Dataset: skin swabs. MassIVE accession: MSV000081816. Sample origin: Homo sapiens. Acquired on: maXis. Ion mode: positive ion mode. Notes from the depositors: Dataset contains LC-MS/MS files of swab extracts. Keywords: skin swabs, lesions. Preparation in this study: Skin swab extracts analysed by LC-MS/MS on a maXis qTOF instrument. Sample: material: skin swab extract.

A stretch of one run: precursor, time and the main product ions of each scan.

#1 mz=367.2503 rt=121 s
150.1271 -> I=999, 151.1264 -> I=152, 321.1222 -> I=150, 347.1596 -> I=146, 150.0975 -> I=138, 231.1497 -> I=115, 130.0492 -> I=108, 365.6725 -> I=108, 130.0821 -> I=105, 305.1781 -> I=104, 204.1248 -> I=93, 352.0152 -> I=93, 247.1462 -> I=86, 355.3325 -> I=86.

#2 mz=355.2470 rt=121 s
150.1274 -> I=999, 151.1322 -> I=230, 310.1702 -> I=172, 337.1253 -> I=165, 335.1663 -> I=162, 116.0737 -> I=160, 310.1872 -> I=160, 116.0376 -> I=159, 254.1045 -> I=157, 244.0414 -> I=156, 237.1384 -> I=135, 176.1308 -> I=130, 119.0869 -> I=129, 308.2132 -> I=129.

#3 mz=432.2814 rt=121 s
150.1300 -> I=999, 228.1205 -> I=944, 302.1112 -> I=403, 83.0492 -> I=360, 268.1469 -> I=283, 119.0873 -> I=266, 217.0804 -> I=236, 330.9393 -> I=230, 358.2368 -> I=230, 368.1774 -> I=225, 213.0725 -> I=214, 231.0684 -> I=206, 175.0869 -> I=200, 309.1477 -> I=198.

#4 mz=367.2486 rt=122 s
150.1304 -> I=999, 151.1352 -> I=231, 304.6703 -> I=195, 293.1751 -> I=180, 277.1507 -> I=179, 353.8990 -> I=173, 319.2099 -> I=167, 119.0835 -> I=160, 365.1133 -> I=138, 233.0664 -> I=134, 312.1526 -> I=132, 231.0821 -> I=128, 253.0230 -> I=123, 272.0600 -> I=119.

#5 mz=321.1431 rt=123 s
303.1414 -> I=999, 319.1439 -> I=304, 261.1153 -> I=256, 292.1566 -> I=243, 259.1518 -> I=206, 170.9553 -> I=196, 188.0728 -> I=196, 205.0961 -> I=182, 143.0424 -> I=161, 274.1172 -> I=140, 243.0736 -> I=137, 262.1932 -> I=127, 185.9093 -> I=122, 275.2071 -> I=111.

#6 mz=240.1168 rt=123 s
223.1192 -> I=999.

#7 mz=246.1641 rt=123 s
86.0977 -> I=999, 85.0287 -> I=910, 187.1006 -> I=840, 150.0650 -> I=373, 88.0220 -> I=352, 228.1163 -> I=286, 229.1236 -> I=245, 87.0993 -> I=237, 186.1115 -> I=225, 123.0042 -> I=202, 200.1809 -> I=202, 201.1088 -> I=162, 208.1295 -> I=121, 112.0842 -> I=40.

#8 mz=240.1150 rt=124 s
195.1220 -> I=999, 156.0764 -> I=680, 103.0407 -> I=673.

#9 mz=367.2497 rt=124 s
150.1277 -> I=999, 270.1418 -> I=234, 321.1249 -> I=231, 324.2039 -> I=216, 186.1233 -> I=175, 203.1024 -> I=169, 151.1594 -> I=167, 151.1315 -> I=163, 204.1192 -> I=130, 239.1126 -> I=127, 341.2499 -> I=125, 348.1543 -> I=122, 189.0403 -> I=112, 347.1591 -> I=112.

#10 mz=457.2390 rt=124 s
240.1198 -> I=999, 241.1227 -> I=258, 156.0780 -> I=148, 332.1732 -> I=144, 337.1112 -> I=135, 290.1628 -> I=125, 284.2198 -> I=118, 396.1988 -> I=116, 284.0325 -> I=109, 86.1014 -> I=108, 202.0811 -> I=108, 171.1244 -> I=103, 398.7003 -> I=103, 416.1867 -> I=93.

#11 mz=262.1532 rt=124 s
218.1371 -> I=999, 120.0835 -> I=472, 115.0844 -> I=228, 188.0718 -> I=218, 201.1676 -> I=172, 216.1219 -> I=165, 188.1277 -> I=161, 219.1424 -> I=117, 175.0934 -> I=95, 111.0417 -> I=69, 215.1375 -> I=52.

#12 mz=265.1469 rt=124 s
120.0832 -> I=999, 218.1434 -> I=531, 220.1432 -> I=433, 122.0399 -> I=290, 248.0917 -> I=265, 249.1528 -> I=249, 91.0555 -> I=235, 243.0694 -> I=219, 121.0817 -> I=206, 247.1481 -> I=200, 164.9329 -> I=187, 150.9673 -> I=173, 219.1382 -> I=173, 247.1229 -> I=171.

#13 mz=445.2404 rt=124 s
228.1215 -> I=999, 240.1209 -> I=465, 229.1233 -> I=258, 400.2285 -> I=127, 228.1701 -> I=107, 208.0382 -> I=87, 166.0959 -> I=84, 318.1678 -> I=75, 332.1966 -> I=68, 384.2525 -> I=67, 305.0628 -> I=64, 242.1353 -> I=63, 310.0935 -> I=63, 261.1284 -> I=62.

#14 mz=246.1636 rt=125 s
187.0981 -> I=999, 86.0981 -> I=817, 199.1845 -> I=544, 188.1001 -> I=405, 87.1025 -> I=325, 230.1908 -> I=222, 227.0898 -> I=192, 225.1363 -> I=183, 147.1133 -> I=169, 183.0962 -> I=86, 203.9041 -> I=66.

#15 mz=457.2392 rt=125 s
240.1212 -> I=999, 241.1224 -> I=212, 414.2111 -> I=121, 130.0531 -> I=76, 415.2115 -> I=67, 115.0882 -> I=57, 231.0448 -> I=57, 221.0926 -> I=55, 268.1417 -> I=51, 172.0812 -> I=51, 102.0499 -> I=48, 251.0535 -> I=46, 89.0580 -> I=45, 342.1560 -> I=45.

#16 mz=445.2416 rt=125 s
228.1187 -> I=999, 240.1228 -> I=346, 226.1047 -> I=105, 241.1269 -> I=102, 106.0548 -> I=98, 229.1217 -> I=93, 277.1111 -> I=82, 373.0715 -> I=81, 241.1432 -> I=78, 198.1113 -> I=70, 435.7013 -> I=70, 380.1961 -> I=66, 255.0583 -> I=63, 313.2510 -> I=63.

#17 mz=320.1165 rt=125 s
303.1426 -> I=999, 189.0816 -> I=398, 130.0627 -> I=377, 218.0038 -> I=295, 261.1289 -> I=292, 243.1259 -> I=276, 302.1181 -> I=276, 143.0574 -> I=238, 274.1149 -> I=235, 188.0745 -> I=227, 151.0893 -> I=188, 160.0929 -> I=188, 211.1212 -> I=180, 206.1471 -> I=169.

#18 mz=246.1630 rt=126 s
86.0960 -> I=999, 85.0287 -> I=521, 187.0965 -> I=412, 132.1023 -> I=218, 175.0832 -> I=102, 105.0550 -> I=100, 155.1473 -> I=94, 112.0977 -> I=93, 190.1011 -> I=85, 217.1268 -> I=73, 129.1001 -> I=71, 86.0632 -> I=69, 131.0641 -> I=68, 143.0666 -> I=66.

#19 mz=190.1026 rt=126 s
144.1016 -> I=999, 172.0968 -> I=259, 172.1158 -> I=105, 145.1074 -> I=83, 172.0377 -> I=76, 118.0885 -> I=74, 146.9812 -> I=71.

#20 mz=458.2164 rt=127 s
240.1186 -> I=999, 334.6974 -> I=602, 120.0829 -> I=592, 326.1481 -> I=546, 150.0835 -> I=520, 269.1215 -> I=515, 258.1484 -> I=510, 271.0706 -> I=504, 241.1301 -> I=500, 323.2424 -> I=500, 276.1486 -> I=494, 130.0891 -> I=489, 86.1026 -> I=484, 163.1013 -> I=468.

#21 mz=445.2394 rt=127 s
228.1204 -> I=999, 240.1195 -> I=495, 265.1667 -> I=332, 110.0716 -> I=302, 413.8383 -> I=286, 229.1287 -> I=256, 333.0959 -> I=250, 234.1367 -> I=242, 214.0170 -> I=218, 301.1571 -> I=210, 439.7212 -> I=207, 368.6765 -> I=191, 239.0203 -> I=182, 208.0605 -> I=180.

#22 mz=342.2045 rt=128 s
297.1571 -> I=999, 85.0875 -> I=266, 340.1893 -> I=257, 133.0836 -> I=235, 140.0685 -> I=229, 130.0856 -> I=204, 100.0506 -> I=202, 277.2406 -> I=196, 327.2058 -> I=192, 279.1468 -> I=189, 228.1215 -> I=187, 246.0596 -> I=183, 217.9868 -> I=169, 298.1581 -> I=169.

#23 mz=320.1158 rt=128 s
171.1034 -> I=999, 185.0672 -> I=702, 261.1264 -> I=681, 88.0774 -> I=600, 104.0554 -> I=584, 188.0649 -> I=567, 130.0700 -> I=551, 129.1120 -> I=535, 189.1228 -> I=535, 318.1946 -> I=497, 142.0636 -> I=486, 277.1748 -> I=475, 227.1964 -> I=443, 226.1222 -> I=421.

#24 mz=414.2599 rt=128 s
281.0995 -> I=999, 228.1202 -> I=482, 136.0621 -> I=373, 220.1518 -> I=251, 185.1012 -> I=249, 398.0893 -> I=211, 120.0747 -> I=209, 236.1548 -> I=193, 368.1980 -> I=187, 229.1187 -> I=180, 370.1875 -> I=178, 412.2395 -> I=166, 157.0596 -> I=158, 269.1158 -> I=151.

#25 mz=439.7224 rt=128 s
421.7256 -> I=999, 422.7386 -> I=508, 437.7954 -> I=508, 412.7432 -> I=487, 432.0158 -> I=470, 404.1522 -> I=462, 229.0940 -> I=445, 250.1513 -> I=445, 372.2206 -> I=445, 439.7271 -> I=437, 270.1087 -> I=433, 150.0252 -> I=404, 253.1243 -> I=395, 102.0596 -> I=391.

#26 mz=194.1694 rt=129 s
179.1254 -> I=999, 119.0874 -> I=687, 135.0412 -> I=669, 133.0664 -> I=490.

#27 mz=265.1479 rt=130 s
166.0859 -> I=999, 136.0533 -> I=279, 116.0550 -> I=216, 120.0773 -> I=200, 150.0597 -> I=191, 116.0694 -> I=182, 120.0931 -> I=177, 204.1609 -> I=166, 114.0637 -> I=150, 215.1398 -> I=148, 249.1342 -> I=141, 167.0338 -> I=98, 166.1550 -> I=73.

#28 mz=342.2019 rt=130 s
297.1545 -> I=999, 298.1574 -> I=457, 175.0992 -> I=256, 133.0912 -> I=240, 191.0867 -> I=227, 324.2061 -> I=224, 112.0499 -> I=215, 325.2001 -> I=199, 251.1422 -> I=186, 195.1134 -> I=179, 304.1765 -> I=177, 215.1063 -> I=173, 299.1413 -> I=172, 243.1335 -> I=163.

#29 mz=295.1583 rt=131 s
136.0752 -> I=999, 137.0766 -> I=118, 278.1440 -> I=101, 103.0403 -> I=98, 251.1478 -> I=74, 249.1552 -> I=71, 204.1004 -> I=71, 87.0431 -> I=63, 270.0301 -> I=59, 195.1213 -> I=55, 277.1481 -> I=54, 240.1574 -> I=52, 235.1171 -> I=50, 259.1219 -> I=48.

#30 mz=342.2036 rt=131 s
297.1539 -> I=999, 263.1620 -> I=209, 279.1590 -> I=170, 298.1705 -> I=157, 103.0765 -> I=134, 312.8513 -> I=122, 129.1000 -> I=121, 133.0930 -> I=121, 186.1216 -> I=120, 209.1367 -> I=120, 147.0676 -> I=118, 295.1904 -> I=118, 280.2049 -> I=111, 119.0689 -> I=110.
